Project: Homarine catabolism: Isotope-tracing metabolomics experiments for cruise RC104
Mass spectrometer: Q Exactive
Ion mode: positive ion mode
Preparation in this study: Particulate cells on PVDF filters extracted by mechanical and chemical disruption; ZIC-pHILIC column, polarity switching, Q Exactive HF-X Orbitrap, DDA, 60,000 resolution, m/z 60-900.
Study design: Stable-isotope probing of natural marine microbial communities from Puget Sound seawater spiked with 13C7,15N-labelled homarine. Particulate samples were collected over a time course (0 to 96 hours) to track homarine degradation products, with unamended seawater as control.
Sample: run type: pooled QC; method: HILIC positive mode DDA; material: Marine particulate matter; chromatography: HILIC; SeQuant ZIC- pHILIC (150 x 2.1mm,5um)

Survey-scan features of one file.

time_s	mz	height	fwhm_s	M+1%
1391	183.029	4.3e4	494	-
1391	98.995	4.2e4	138	-
1391	101.985	4.0e4	535	-
1391	328.978	3.6e4	132	-
1391	145.934	2.1e4	73	-
1391	206.934	2.0e4	78	-
1391	143.055	1.6e4	105	-
1391	283.954	1.5e4	116	-
1391	140.004	1.5e4	75	-
1391	241.019	1.2e4	69	-
1391	240.022	1.1e4	58	-
1391	90.055	6.9e3	15	-
1392	303.929	1.1e4	72	-
1392	512.895	1.0e4	63	-
1392	214.901	8.8e3	39	-
1392	105.074	8.6e3	59	-
1392	110.060	8.5e3	38	-
1392	234.134	6.5e3	18	-
1394	190.956	2.2e4	41	-
1394	202.997	1.3e4	18	-
1394	260.001	1.1e4	11	-
1395	304.987	1.6e4	305	-
1395	273.940	1.0e4	75	-
1395	165.051	8.6e3	53	-
1395	150.976	8.3e3	30	-
1395	368.958	7.3e3	10	-
1395	99.092	7.2e3	16	-
1397	313.000	6.1e4	492	24
1397	94.546	5.2e4	32	-
1397	173.992	5.1e4	109	16
1397	198.009	2.7e4	15	-
1397	344.955	2.2e4	55	-
1397	142.048	1.3e4	42	-
1397	254.966	1.0e4	420	-
1397	184.037	7.6e3	33	-
1398	274.998	3.3e4	343	-
1398	253.965	3.2e4	475	-
1398	176.025	1.1e4	34	-
1398	142.005	1.0e4	9	-
1398	134.118	9.6e3	23	-
1398	259.939	9.4e3	21	-
1398	161.041	7.3e3	15	-
1398	270.011	7.2e3	27	-
1398	223.021	6.8e3	16	-
1400	143.030	5.7e4	65	-
1400	156.983	2.9e4	16	-
1400	361.919	1.5e4	45	-
1400	186.961	1.2e4	183	-
1400	327.944	1.1e4	53	-
1400	412.947	1.1e4	35	-
1401	182.078	5.3e4	93	-
1401	199.041	5.0e4	140	-
1401	225.021	3.8e4	472	-
1401	126.041	2.6e4	111	-
1401	151.035	2.3e4	62	-
1401	184.057	2.3e4	60	-
1402	212.938	2.2e4	37	23
1402	121.019	1.5e4	51	-
1402	200.042	1.3e4	62	-
1402	434.930	8.5e3	28	-
1402	151.097	8.4e3	39	-
1402	236.894	7.5e3	24	-
1402	86.097	7.3e3	17	-
1402	101.079	7.0e3	130	-
1404	158.015	3.4e4	61	-
1404	216.094	3.1e4	85	-
1404	124.038	2.6e4	171	-
1404	77.039	2.1e4	34	-
1404	139.029	9.6e3	44	-
1404	223.050	8.9e3	92	-
1405	104.908	2.8e4	76	-
1405	345.942	1.1e4	55	-
1405	88.023	8.3e3	14	-
1405	238.942	7.6e3	21	-
1405	147.008	7.3e3	17	-
1407	94.547	4.8e4	34	-
1407	198.010	2.1e4	21	-
1407	174.947	2.0e4	32	-
1407	99.041	1.7e4	43	-
1407	179.997	1.6e4	77	-
1407	114.956	1.5e4	63	-
1407	118.123	1.4e4	42	-
1407	89.080	1.0e4	316	-
1407	84.045	1.0e4	20	-
1407	176.980	9.7e3	28	-
1407	228.105	9.2e3	24	-
1407	98.989	8.5e3	31	-
1407	162.045	8.1e3	10	-
1407	220.990	7.6e3	13	-
1407	155.949	7.2e3	45	-
1407	301.952	6.9e3	46	-
1407	125.107	6.5e3	8	-
1408	75.100	5.2e4	483	-
1408	161.050	4.2e4	199	-
1408	157.979	2.8e4	79	-
1408	96.024	2.2e4	50	-
1408	125.020	1.9e4	65	-
1408	101.028	1.4e4	49	-
1408	99.988	1.4e4	81	-
1408	142.048	1.2e4	14	-
1408	341.938	9.8e3	166	-
1408	229.072	9.4e3	53	-
1408	192.958	7.1e3	22	-
1410	132.966	3.7e4	52	-
1410	163.029	1.7e4	89	-
1410	165.064	1.4e4	18	-
1410	156.945	1.0e4	99	-
1410	409.880	8.1e3	56	-
1410	153.077	6.5e3	21	-
1411	125.045	3.0e4	235	-
1411	122.970	1.3e4	10	-
1411	221.920	8.8e3	35	-
1411	128.071	7.9e3	17	-
1412	142.054	6.2e4	369	-
1412	236.074	2.7e4	29	-
1412	95.040	2.6e4	60	-
1412	267.976	1.9e4	89	-
1412	144.052	1.2e4	53	-
1412	73.040	9.2e3	25	-
1412	228.196	8.8e3	12	-
1414	84.012	3.8e4	77	-
1414	211.952	1.6e4	55	-
1414	239.985	1.4e4	66	-
1414	117.006	9.0e3	13	-
1414	184.075	8.6e3	42	-
1414	305.936	8.5e3	29	-
1414	156.150	6.5e3	10	-
1415	102.013	3.6e4	211	-
1415	170.925	2.0e4	77	-
1415	156.983	2.0e4	11	-
1415	77.039	1.9e4	11	-
1415	145.028	1.1e4	35	-
1415	183.078	1.1e4	55	-
1416	154.948	4.9e4	123	-
1416	159.008	4.7e4	62	-
1416	236.953	1.3e4	25	-
1416	281.921	1.2e4	37	-
1416	148.943	1.1e4	52	-
1416	109.102	9.2e3	20	-
1416	161.041	8.2e3	15	-
1416	128.107	7.9e3	18	-
1416	220.990	6.9e3	10	-
1416	280.887	6.6e3	17	-
1418	159.062	1.9e4	48	-
1418	279.159	1.3e4	23	-
1418	196.975	9.5e3	11	-
1418	263.910	9.0e3	119	-
1418	221.987	7.1e3	12	-
1419	198.962	3.4e4	106	-
1419	261.946	3.3e4	21	-
1419	219.989	2.2e4	36	-
1419	222.917	1.3e4	19	-
1419	167.013	1.3e4	64	-
1419	218.895	1.2e4	17	-
1419	254.919	1.1e4	68	-
1419	405.883	8.9e3	29	-
1419	202.918	8.9e3	26	-
1419	181.939	8.4e3	17	-
1419	136.946	7.3e3	12	-
1421	83.015	2.8e4	68	-
1421	172.958	2.5e4	41	-
1421	214.940	2.3e4	29	-
1421	167.050	1.9e4	76	-
1421	195.088	1.6e4	53	-
1421	345.916	1.4e4	34	-
1421	304.902	1.3e4	16	-
1421	194.940	1.2e4	24	-
1421	303.903	1.1e4	29	-
1421	142.048	1.1e4	14	-
1421	338.902	1.1e4	8	-
1421	302.925	9.8e3	22	-
1421	200.951	8.8e3	11	-
1421	74.976	8.1e3	15	-
1422	244.935	3.3e4	15	26
1422	236.897	3.2e4	24	-
1422	264.934	2.2e4	11	-
1422	137.050	2.1e4	72	-
1422	97.008	1.7e4	35	-
1422	222.952	1.6e4	32	-
1422	264.909	1.2e4	11	-
1422	289.958	8.9e3	18	-
1422	158.154	8.5e3	38	-
1424	96.081	5.6e4	464	-
1424	300.905	2.3e4	11	-
1424	119.036	2.0e4	46	-
1424	302.869	1.9e4	14	-
1424	125.071	1.9e4	41	-
1424	280.911	1.8e4	12	-
1424	218.955	1.7e4	12	-
1424	327.918	1.3e4	8	-
1424	218.949	1.1e4	21	-
1424	368.841	1.1e4	11	-
1424	81.521	9.4e3	66	-
1424	346.883	7.9e3	7	-
1424	368.897	7.4e3	10	-
1425	284.927	4.2e4	11	24
1425	326.884	3.6e4	12	-
1425	122.970	3.5e4	13	-
1425	238.954	1.3e4	13	-
1425	288.924	1.3e4	21	-
